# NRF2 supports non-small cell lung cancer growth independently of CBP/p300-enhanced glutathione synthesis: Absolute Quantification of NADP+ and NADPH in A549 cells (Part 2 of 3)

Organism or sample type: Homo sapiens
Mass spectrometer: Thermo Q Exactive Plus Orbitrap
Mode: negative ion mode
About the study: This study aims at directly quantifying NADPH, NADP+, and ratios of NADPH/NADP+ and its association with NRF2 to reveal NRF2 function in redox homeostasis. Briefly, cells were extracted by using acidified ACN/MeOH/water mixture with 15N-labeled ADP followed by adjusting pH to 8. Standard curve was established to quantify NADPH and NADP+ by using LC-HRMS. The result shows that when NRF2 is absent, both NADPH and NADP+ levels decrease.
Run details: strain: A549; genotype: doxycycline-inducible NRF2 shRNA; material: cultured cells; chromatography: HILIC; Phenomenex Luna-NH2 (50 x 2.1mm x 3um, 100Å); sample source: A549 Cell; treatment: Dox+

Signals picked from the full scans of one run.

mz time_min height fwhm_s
483.298 0.75 2.9e5 6
278.043 0.75 2.8e5 6
374.245 0.75 2.7e5 12
227.101 0.75 2.7e5 4
537.308 0.75 2.4e5 6
343.224 0.75 2.2e5 4
554.371 0.75 2.2e5 6
567.355 0.75 2.1e5 5
317.034 0.75 1.9e5 6
481.318 0.75 1.9e5 5
259.112 0.75 1.9e5 6
582.367 0.75 1.6e5 4
258.047 0.75 1.5e5 3
203.023 0.75 1.4e5 21
418.250 0.75 1.4e5 3
93.046 0.76 1.8e5 6
583.350 0.76 1.3e5 5
529.370 0.76 1.3e5 4
505.318 0.76 1.3e5 7
363.207 0.76 1.2e5 3
193.054 0.76 1.1e6 7
176.043 0.76 7.0e5 6
453.287 0.76 2.4e5 7
115.040 0.76 2.2e5 13
270.101 0.76 1.8e5 4
214.145 0.76 1.7e5 5
320.165 0.76 1.3e5 4
207.070 0.77 1.1e6 7
83.025 0.77 9.0e5 8
145.098 0.77 5.9e5 5
104.036 0.77 5.9e5 9
177.040 0.77 4.6e5 5
307.115 0.77 3.4e5 6
119.017 0.77 3.2e5 8
305.082 0.77 3.1e5 9
286.978 0.77 2.7e5 5
357.134 0.77 2.2e5 3
567.319 0.77 2.2e5 7
510.297 0.77 2.1e5 6
272.089 0.77 2.0e5 6
